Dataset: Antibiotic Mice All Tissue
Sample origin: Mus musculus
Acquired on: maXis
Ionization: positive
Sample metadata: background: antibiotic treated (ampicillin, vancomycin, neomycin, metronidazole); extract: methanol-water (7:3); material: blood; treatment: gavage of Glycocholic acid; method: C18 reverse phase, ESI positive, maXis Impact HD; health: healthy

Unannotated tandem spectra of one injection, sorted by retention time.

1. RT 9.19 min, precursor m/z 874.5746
strong (>30%): 184.0728
medium (5-30%): 185.0751 268.0016 283.9951 322.0164 562.2590 840.4728 874.5768
weak (<5%): 185.1020 269.0287 285.9972 324.0349 478.3093 487.1389 584.3167 695.4861 732.3688 872.5612

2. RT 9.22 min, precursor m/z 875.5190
strong (>30%): 184.0738
medium (5-30%): 104.1082 185.0751 268.0016 283.9953 305.9787 562.2518 599.4869
weak (<5%): 168.0679 184.0446 265.9858 283.9513 285.0020 325.0164 448.2505 575.4972 744.4030 872.5092

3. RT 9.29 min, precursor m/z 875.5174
strong (>30%): 184.0723
medium (5-30%): 104.1070 185.0722 268.0028 283.9972 322.0101 325.0049 577.5230 615.4807
weak (<5%): 170.1300 184.0465 268.9946 281.9820 299.1882 313.2764 576.5095 841.4197 873.5687

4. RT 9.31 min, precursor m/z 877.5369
strong (>30%): 184.0721 268.0020 283.9998
medium (5-30%): 186.0599 270.0030 281.9819 283.9598 285.0012 286.0068 304.9901 324.9995 341.3120 389.9766 560.2397 562.2577 575.4995 576.4882 577.5129

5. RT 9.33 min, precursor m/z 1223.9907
strong (>30%): 423.3207
medium (5-30%): 424.3233 441.3338 442.3348 823.6597 824.6509
weak (<5%): 425.3276

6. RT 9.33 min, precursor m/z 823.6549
strong (>30%): 184.0722 423.3200
medium (5-30%): 146.9807 185.0776 424.3249 441.3312 442.3362
weak (<5%): 184.0415 186.0839 265.1675 297.1819 401.3428 423.1873 423.2328 424.2640 642.4106 651.4844 820.5955

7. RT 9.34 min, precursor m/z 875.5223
strong (>30%): 184.0729 284.0004
medium (5-30%): 131.0863 185.0683 186.0789 268.0029 269.0054 281.9964 284.9987 322.0096 325.0053 401.3428 402.3479 427.2651 506.2186 562.2601 575.4951 577.5240

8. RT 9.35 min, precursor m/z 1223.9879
strong (>30%): 423.3227
medium (5-30%): 424.3242 441.3322 442.3272 823.6572 824.6544
weak (<5%): 425.3298

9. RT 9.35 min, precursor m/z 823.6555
strong (>30%): 184.0726 423.3206
medium (5-30%): 185.0772 424.3318
weak (<5%): 86.0816 124.9990 125.0731 186.0807 441.3371 801.5860 821.5426

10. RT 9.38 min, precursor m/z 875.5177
strong (>30%): 184.0723 283.9988
medium (5-30%): 104.1018 125.0004 219.1771 267.9977 269.0130 282.0096 322.0074 324.9953 478.3302 479.3365 530.2357 575.5178 576.5123 577.5078 601.5293 625.4651

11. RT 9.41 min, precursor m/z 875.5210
strong (>30%): 184.0739 283.9969
medium (5-30%): 86.0951 268.0032 269.0091 281.9831 284.9973 305.9857 322.0066 325.0017 547.3715 562.2702 575.5052 577.5114 578.5200 872.5661
weak (<5%): 109.0971 563.2541

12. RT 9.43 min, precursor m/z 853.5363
strong (>30%): 184.0717
medium (5-30%): 185.0759 268.0092 284.0002 305.9806 551.5047
weak (<5%): 83.0902 139.1114 265.9827 269.0099 281.9832 284.9988 291.1838 329.1751 538.3268 575.5094 673.5162 790.4146
